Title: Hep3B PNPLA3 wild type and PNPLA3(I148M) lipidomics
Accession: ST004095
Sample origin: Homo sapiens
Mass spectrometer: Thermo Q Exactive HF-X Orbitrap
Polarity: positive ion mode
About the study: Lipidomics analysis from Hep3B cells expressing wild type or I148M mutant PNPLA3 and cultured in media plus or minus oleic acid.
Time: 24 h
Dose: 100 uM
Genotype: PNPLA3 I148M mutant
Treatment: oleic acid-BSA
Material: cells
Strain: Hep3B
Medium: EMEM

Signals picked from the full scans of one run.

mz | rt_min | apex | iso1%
258.110 | 0.88 | 1.0e8 | 9
280.092 | 0.88 | 7.0e7 | 9
217.105 | 0.88 | 1.3e7 | 9
296.066 | 0.88 | 8.7e6 | 9
226.951 | 0.88 | 8.4e6 | -
215.125 | 0.94 | 8.5e6 | 11
273.167 | 0.95 | 1.4e7 | 13
299.110 | 0.97 | 1.5e7 | 13
261.110 | 1.00 | 9.0e6 | 13
415.211 | 1.12 | 5.6e7 | 27
460.269 | 1.12 | 5.6e7 | 29
432.238 | 1.12 | 2.7e7 | 27
459.249 | 1.12 | 1.5e7 | 27
437.193 | 1.12 | 8.6e6 | 26
453.167 | 1.12 | 8.1e6 | 27
337.104 | 1.20 | 9.3e6 | 21
244.206 | 1.27 | 2.5e7 | 18
365.136 | 1.48 | 1.0e7 | 22
282.279 | 1.99 | 8.1e6 | 20
496.340 | 2.56 | 6.5e7 | 27
464.358 | 2.69 | 8.6e6 | 27
529.399 | 2.70 | 1.6e8 | 28
528.393 | 2.72 | 1.1e7 | -
522.356 | 2.73 | 3.5e7 | 30
487.352 | 2.75 | 1.7e7 | 26
480.309 | 2.78 | 8.0e6 | 25
524.371 | 3.97 | 9.4e7 | 29
482.324 | 4.01 | 1.1e7 | 26
701.619 | 5.47 | 2.1e7 | 48
436.342 | 5.56 | 9.8e6 | 29
391.284 | 5.72 | 1.2e8 | 26
413.266 | 5.72 | 7.0e7 | 26
803.543 | 5.72 | 4.7e7 | 53
429.240 | 5.72 | 3.0e7 | 28
454.293 | 5.72 | 1.9e7 | 29
798.588 | 5.72 | 1.2e7 | 54
681.651 | 6.25 | 9.9e6 | 46
745.657 | 6.47 | 7.8e6 | 39
681.651 | 6.59 | 1.0e7 | -
701.619 | 7.09 | 2.8e7 | 50
884.544 | 7.46 | 9.4e6 | 62
778.538 | 8.78 | 1.0e7 | 51
838.559 | 8.90 | 5.0e7 | 52
339.289 | 8.90 | 2.2e7 | 23
385.273 | 8.90 | 1.9e7 | 28
821.532 | 8.90 | 1.3e7 | 47
675.543 | 8.92 | 9.0e7 | 42
701.559 | 9.20 | 1.5e8 | 44
678.507 | 9.21 | 1.9e7 | 42
723.541 | 9.21 | 1.1e7 | 48
804.554 | 9.41 | 2.7e7 | 51
704.522 | 9.49 | 8.0e7 | 42
754.538 | 9.49 | 1.6e7 | 48
738.506 | 9.75 | 9.1e6 | 46
752.520 | 9.76 | 1.6e7 | 43
711.541 | 9.76 | 9.1e6 | 41
689.559 | 9.78 | 1.3e8 | 42
730.538 | 9.79 | 2.0e8 | 44
902.575 | 9.84 | 6.3e7 | 49
885.548 | 9.84 | 1.9e7 | 51
625.519 | 9.85 | 4.8e7 | 47
756.554 | 10.02 | 8.0e7 | 47
692.522 | 10.02 | 1.5e7 | 41
810.528 | 10.04 | 9.3e6 | 49
802.535 | 10.11 | 1.4e7 | 52
780.554 | 10.13 | 2.0e8 | 49
1024.678 | 10.13 | 3.3e7 | 59
806.569 | 10.23 | 2.0e8 | 51
738.507 | 10.23 | 3.8e7 | 47
828.551 | 10.23 | 1.4e7 | 53
768.554 | 10.29 | 1.6e7 | 47
764.522 | 10.33 | 1.4e8 | 49
718.538 | 10.37 | 6.1e7 | 41
685.624 | 10.37 | 5.4e7 | 48
667.613 | 10.38 | 1.1e7 | 48
744.554 | 10.48 | 6.6e7 | 44
665.656 | 10.48 | 1.1e7 | -
797.531 | 10.48 | 1.0e7 | 44
339.289 | 10.50 | 1.3e8 | 23
792.575 | 10.50 | 9.4e7 | 46
775.548 | 10.50 | 3.6e7 | 45
1478.116 | 10.53 | 8.7e6 | 82
703.502 | 10.59 | 9.9e6 | 40
706.584 | 10.60 | 2.9e7 | 14
1406.142 | 10.60 | 2.3e7 | 81
703.519 | 10.60 | 8.5e6 | -
703.631 | 10.62 | 1.8e7 | -
703.647 | 10.62 | 1.4e7 | 44
570.547 | 10.63 | 4.8e7 | 37
759.588 | 10.63 | 3.3e7 | 43
703.575 | 10.65 | 1.6e9 | 44
518.493 | 10.65 | 7.9e6 | 36
725.557 | 10.66 | 6.5e7 | 44
685.624 | 10.66 | 2.5e7 | 57
770.569 | 10.72 | 1.7e7 | 45
806.569 | 10.73 | 3.3e8 | 52
828.551 | 10.73 | 1.4e7 | 52
738.647 | 10.78 | 2.1e8 | 46
369.351 | 10.78 | 2.1e7 | 32
737.640 | 10.78 | 1.0e7 | -
760.628 | 10.78 | 9.3e6 | 56
728.520 | 10.81 | 2.8e7 | 44
854.567 | 10.82 | 1.2e7 | 53
832.585 | 10.84 | 3.1e8 | 53
706.538 | 10.85 | 5.1e8 | 44
835.593 | 10.85 | 1.0e7 | 25
764.522 | 10.87 | 2.3e8 | 48
700.572 | 10.87 | 1.4e7 | 50
623.503 | 10.87 | 8.3e6 | 48
729.590 | 10.88 | 8.4e7 | 47
790.538 | 10.96 | 6.3e8 | 50
1580.069 | 10.96 | 2.3e7 | 102
649.519 | 10.96 | 2.1e7 | 46
812.519 | 10.96 | 8.8e6 | 53
1522.084 | 10.97 | 2.1e7 | 97
754.536 | 11.02 | 2.2e7 | 43
804.550 | 11.07 | 8.2e6 | 47
732.554 | 11.09 | 1.4e9 | 46
782.569 | 11.09 | 7.1e8 | 52
1514.115 | 11.09 | 2.1e7 | 84
1464.100 | 11.09 | 2.0e7 | 92
690.507 | 11.12 | 2.0e7 | 45
1540.131 | 11.16 | 2.0e7 | 89
1490.116 | 11.16 | 2.0e7 | 85
808.585 | 11.19 | 6.7e8 | 52
1566.147 | 11.19 | 1.4e7 | 97
760.576 | 11.21 | 1.5e8 | 21
880.591 | 11.21 | 3.4e7 | 48
603.534 | 11.21 | 3.4e7 | 45
836.543 | 11.21 | 2.4e7 | 51
863.563 | 11.21 | 1.1e7 | 60
758.650 | 11.21 | 9.4e6 | -
1516.130 | 11.22 | 1.5e7 | 89
740.522 | 11.25 | 2.7e8 | 47
599.503 | 11.25 | 1.6e7 | 43
1498.085 | 11.25 | 1.5e7 | 99
758.633 | 11.25 | 1.4e7 | 46
705.590 | 11.26 | 7.7e7 | 44
1506.053 | 11.28 | 1.1e7 | 98
758.569 | 11.29 | 1.2e9 | 47
762.528 | 11.29 | 2.2e7 | 46
834.600 | 11.32 | 2.4e7 | 52
766.538 | 11.35 | 8.1e8 | 48
904.590 | 11.35 | 1.2e8 | 53
627.534 | 11.35 | 1.0e8 | 46
887.564 | 11.35 | 4.3e7 | 49
625.519 | 11.35 | 3.9e7 | 42
1532.069 | 11.35 | 3.3e7 | 97
1524.100 | 11.35 | 2.2e7 | 97
1653.095 | 11.35 | 1.7e7 | 93
577.519 | 11.42 | 3.2e7 | 40
1550.116 | 11.42 | 8.1e6 | 91
792.552 | 11.46 | 6.1e7 | 53
788.544 | 11.46 | 5.2e7 | 47
717.526 | 11.46 | 3.1e7 | 26
1542.149 | 11.47 | 7.9e6 | 104
784.585 | 11.50 | 7.3e8 | 50
716.522 | 11.50 | 7.3e7 | -
663.453 | 11.50 | 1.9e7 | 48
680.480 | 11.50 | 8.5e6 | 52
806.567 | 11.51 | 2.2e7 | 47
717.590 | 11.54 | 3.8e7 | 43
603.535 | 11.57 | 4.9e7 | 40
792.577 | 11.57 | 3.1e7 | 47
775.548 | 11.57 | 9.4e6 | 47
812.543 | 11.59 | 3.8e7 | 51
742.538 | 11.60 | 2.3e8 | 48
601.519 | 11.60 | 1.4e7 | 52
748.528 | 11.63 | 2.7e7 | 49
780.551 | 11.65 | 1.3e7 | -
838.559 | 11.68 | 9.7e6 | 55
720.554 | 11.71 | 1.1e8 | 44
778.538 | 11.71 | 1.5e7 | 48
754.536 | 11.72 | 1.1e7 | 42
774.543 | 11.72 | 1.0e7 | -
753.613 | 11.75 | 8.5e8 | 45
752.607 | 11.75 | 5.3e7 | -
775.595 | 11.76 | 2.5e7 | 48
746.569 | 11.84 | 3.1e8 | 46
711.566 | 11.87 | 2.1e7 | 45
704.522 | 11.94 | 1.4e7 | 50
766.538 | 11.96 | 9.6e7 | 50
906.606 | 11.96 | 8.7e6 | 52
810.600 | 11.97 | 1.7e8 | 50
766.574 | 11.97 | 1.3e7 | -
629.550 | 11.97 | 8.7e6 | 49
772.585 | 11.98 | 2.3e8 | 48
792.553 | 12.00 | 2.9e7 | 48
768.553 | 12.03 | 1.2e8 | 47
797.588 | 12.03 | 1.7e7 | -
730.538 | 12.04 | 4.2e7 | 49
724.527 | 12.04 | 2.5e7 | 46
796.584 | 12.07 | 3.4e7 | -
792.590 | 12.09 | 1.0e7 | 52
716.558 | 12.09 | 8.3e6 | 44
780.552 | 12.10 | 1.4e7 | 56
754.538 | 12.11 | 7.7e7 | 48
520.509 | 12.11 | 5.6e7 | 40
538.519 | 12.11 | 4.8e7 | 40
1098.013 | 12.11 | 8.3e6 | 73
560.501 | 12.13 | 2.2e7 | 34
750.543 | 12.13 | 2.1e7 | 47
814.559 | 12.20 | 1.4e7 | 48
685.624 | 12.26 | 8.7e6 | 52
798.600 | 12.34 | 1.9e7 | 50
701.619 | 12.34 | 1.5e7 | -
794.606 | 12.38 | 1.5e7 | 52
768.590 | 12.38 | 9.4e6 | 50
731.606 | 12.41 | 1.9e8 | 47
860.616 | 12.41 | 3.1e7 | 55
834.600 | 12.43 | 9.4e7 | 55
836.615 | 12.43 | 6.9e7 | 49
756.551 | 12.43 | 1.8e7 | 45
734.569 | 12.46 | 8.0e8 | 45
1494.146 | 12.47 | 3.8e7 | 84
794.566 | 12.47 | 2.5e7 | 46
782.566 | 12.50 | 2.3e7 | 52
862.630 | 12.50 | 1.8e7 | 50
760.585 | 12.51 | 3.6e9 | 47
818.569 | 12.51 | 2.0e7 | 52
1520.162 | 12.53 | 1.4e8 | 94
760.648 | 12.54 | 1.9e7 | 43
1552.130 | 12.54 | 1.6e7 | 80
754.484 | 12.54 | 1.4e7 | -
766.759 | 12.54 | 1.4e7 | -
792.553 | 12.57 | 1.0e8 | 47
1546.178 | 12.60 | 8.8e7 | 93
1578.147 | 12.60 | 7.8e6 | 94
786.668 | 12.64 | 1.3e7 | 58
1572.194 | 12.66 | 8.2e7 | 93
780.184 | 12.66 | 9.9e6 | -
793.096 | 12.66 | 9.3e6 | -
786.600 | 12.67 | 3.1e9 | 49
808.582 | 12.70 | 2.0e7 | 49
786.532 | 12.70 | 1.8e7 | 41
820.585 | 12.73 | 9.3e6 | 55
718.538 | 12.74 | 2.3e8 | 47
577.519 | 12.74 | 2.1e7 | 35
1504.131 | 12.76 | 2.9e7 | 99
836.616 | 12.77 | 3.3e7 | 58
1530.146 | 12.80 | 4.6e7 | 92
1462.084 | 12.80 | 1.6e7 | 81
744.553 | 12.86 | 1.5e9 | 46
1488.099 | 12.86 | 1.0e8 | 92
603.534 | 12.86 | 9.9e7 | 41
766.535 | 12.86 | 1.2e7 | 47
810.600 | 12.87 | 1.5e8 | -
811.603 | 12.92 | 7.4e7 | -
1512.100 | 12.93 | 3.3e7 | 92
983.874 | 12.95 | 2.4e7 | 75
1554.147 | 12.96 | 1.9e7 | 97
768.553 | 12.98 | 1.1e9 | 48
1536.100 | 12.98 | 5.9e7 | 105
627.534 | 12.98 | 5.3e7 | 42
1528.131 | 12.98 | 9.1e6 | 91
790.561 | 13.02 | 5.0e7 | 41
794.568 | 13.06 | 6.8e7 | 48
684.556 | 13.09 | 2.8e7 | 50
605.550 | 13.09 | 1.3e7 | 49
812.615 | 13.12 | 8.9e7 | 50
603.534 | 13.21 | 1.0e7 | 48
808.582 | 13.25 | 3.0e7 | 51
782.567 | 13.27 | 1.6e7 | 51
758.222 | 13.30 | 9.2e6 | 74
776.559 | 13.36 | 1.8e7 | 42
589.480 | 13.48 | 1.2e7 | 36
748.585 | 13.55 | 4.6e7 | 47
796.583 | 13.55 | 2.7e7 | 48
665.511 | 13.55 | 2.4e7 | 45
718.574 | 13.55 | 1.3e7 | -
681.485 | 13.55 | 9.5e6 | 48
660.556 | 13.57 | 3.4e7 | 49
758.569 | 13.58 | 2.7e7 | 50
794.569 | 13.59 | 2.2e7 | 50
802.622 | 13.59 | 9.3e6 | -
770.569 | 13.61 | 1.5e8 | 47
732.553 | 13.61 | 6.8e7 | 45
702.542 | 13.63 | 9.2e6 | 51
774.600 | 13.64 | 2.2e8 | 50
800.616 | 13.64 | 6.1e7 | 52
838.631 | 13.64 | 2.6e7 | 54
744.590 | 13.64 | 1.7e7 | 42
686.572 | 13.67 | 1.4e7 | 49
339.289 | 13.71 | 1.0e7 | 21
615.496 | 13.73 | 3.2e7 | 40
610.540 | 13.73 | 3.1e7 | 41
1208.002 | 13.73 | 1.3e7 | 70
631.469 | 13.73 | 1.1e7 | 36
752.559 | 13.77 | 2.9e7 | 49
864.647 | 13.77 | 1.4e7 | 59
822.599 | 13.77 | 1.4e7 | 52
782.569 | 13.82 | 1.7e7 | 51
548.540 | 13.87 | 1.1e7 | 39
566.551 | 13.87 | 9.5e6 | 42
636.556 | 13.91 | 2.5e7 | 40
657.485 | 13.91 | 9.0e6 | 41
641.511 | 13.92 | 2.5e7 | 43
720.590 | 14.03 | 7.8e6 | 45
746.605 | 14.05 | 2.7e7 | 48
796.585 | 14.08 | 4.9e7 | 50
770.569 | 14.13 | 5.7e7 | 49
785.653 | 14.22 | 3.7e7 | 51
811.603 | 14.25 | 1.6e7 | -
759.637 | 14.26 | 5.6e7 | 49
822.599 | 14.28 | 2.6e7 | 53
836.614 | 14.31 | 2.0e7 | 51
762.600 | 14.32 | 1.2e8 | 48
772.585 | 14.35 | 2.8e8 | 47
814.631 | 14.36 | 6.0e8 | 51
811.668 | 14.36 | 8.9e7 | 50
631.565 | 14.36 | 1.6e7 | 44
1560.194 | 14.36 | 1.3e7 | 91
1518.146 | 14.38 | 1.1e7 | 92
746.569 | 14.42 | 5.7e8 | 47
605.550 | 14.42 | 4.0e7 | 46
768.551 | 14.42 | 1.2e7 | 56
1492.131 | 14.44 | 2.4e7 | 86
1534.178 | 14.44 | 1.3e7 | 98
788.616 | 14.48 | 6.7e8 | 50
822.600 | 14.48 | 1.9e7 | 55
832.240 | 14.53 | 1.3e7 | 83
810.598 | 14.57 | 3.4e7 | -
796.585 | 14.64 | 2.0e7 | 56
785.653 | 14.67 | 3.5e7 | 50
840.647 | 14.78 | 7.9e6 | 53
1134.787 | 14.88 | 3.8e7 | 68
1151.814 | 14.88 | 7.9e6 | 63
688.587 | 14.91 | 8.3e6 | 48
714.603 | 14.96 | 3.0e7 | 51
719.558 | 14.96 | 2.0e7 | 53
735.532 | 14.96 | 8.3e6 | 51
799.668 | 15.05 | 3.1e7 | 50
617.511 | 15.08 | 3.5e7 | 42
1212.034 | 15.08 | 1.4e7 | 84
633.485 | 15.08 | 1.1e7 | 40
577.519 | 15.10 | 2.8e7 | 43
612.556 | 15.11 | 7.3e7 | 41
1108.771 | 15.11 | 3.2e7 | 63
313.273 | 15.11 | 2.9e7 | 21
1238.049 | 15.13 | 1.5e7 | 84
1233.094 | 15.14 | 1.1e7 | 92
638.571 | 15.17 | 3.5e8 | 45
339.289 | 15.17 | 1.9e8 | 24
603.534 | 15.17 | 9.2e7 | 46
1259.109 | 15.17 | 3.4e7 | 82
621.545 | 15.17 | 1.3e7 | 53
643.527 | 15.19 | 6.4e7 | 42
1264.065 | 15.19 | 2.6e7 | 92
659.500 | 15.19 | 1.9e7 | 42
662.571 | 15.22 | 5.4e7 | 47
341.305 | 15.23 | 9.0e6 | 24
798.600 | 15.23 | 8.1e6 | 53
667.527 | 15.25 | 1.9e7 | 43
824.615 | 15.25 | 1.1e7 | 60
773.654 | 15.25 | 8.6e6 | 50
780.590 | 15.42 | 9.9e6 | 48
906.259 | 15.53 | 1.4e7 | 86
646.613 | 15.63 | 2.8e7 | 47
628.603 | 15.63 | 2.0e7 | 50
668.595 | 15.63 | 1.9e7 | 45
810.682 | 15.66 | 1.2e7 | 46
813.684 | 15.74 | 5.3e8 | 53
835.666 | 15.74 | 5.3e7 | 53
800.616 | 15.80 | 7.5e7 | 52
774.601 | 15.80 | 3.3e7 | 46
1122.787 | 15.81 | 8.7e6 | 59
620.597 | 15.84 | 8.4e6 | 42
716.618 | 15.90 | 1.0e7 | 60
817.651 | 15.93 | 1.5e7 | 28
787.669 | 15.99 | 1.4e8 | 50
842.663 | 15.99 | 3.4e7 | 54
816.648 | 15.99 | 2.9e7 | -
809.651 | 15.99 | 1.3e7 | 48
839.700 | 15.99 | 8.4e6 | 56
824.616 | 16.14 | 9.7e6 | 56
1136.803 | 16.42 | 5.4e7 | 69
367.321 | 16.42 | 1.9e7 | 24
1153.830 | 16.42 | 1.1e7 | 68
666.603 | 16.44 | 7.5e7 | 50
671.558 | 16.44 | 3.3e7 | 47
631.566 | 16.44 | 1.7e7 | 42
339.289 | 16.44 | 1.7e7 | 23
1320.128 | 16.44 | 1.3e7 | 91
687.532 | 16.44 | 1.2e7 | 46
827.700 | 16.46 | 1.2e7 | 53
640.588 | 16.52 | 1.8e7 | 44
645.543 | 16.52 | 1.5e7 | 43
648.629 | 16.67 | 8.6e7 | 46
630.618 | 16.67 | 6.9e7 | 47
670.611 | 16.67 | 4.0e7 | 46
632.633 | 16.67 | 2.9e7 | 43
692.666 | 16.67 | 1.0e7 | 47
801.685 | 16.71 | 3.7e7 | 50
967.880 | 16.71 | 1.6e7 | 65
606.618 | 16.82 | 2.1e7 | 43
622.613 | 16.84 | 1.8e7 | 43
604.603 | 16.84 | 1.5e7 | 47
644.595 | 16.84 | 1.3e7 | 44
828.648 | 16.93 | 2.3e7 | 52
841.716 | 17.07 | 2.5e7 | 55
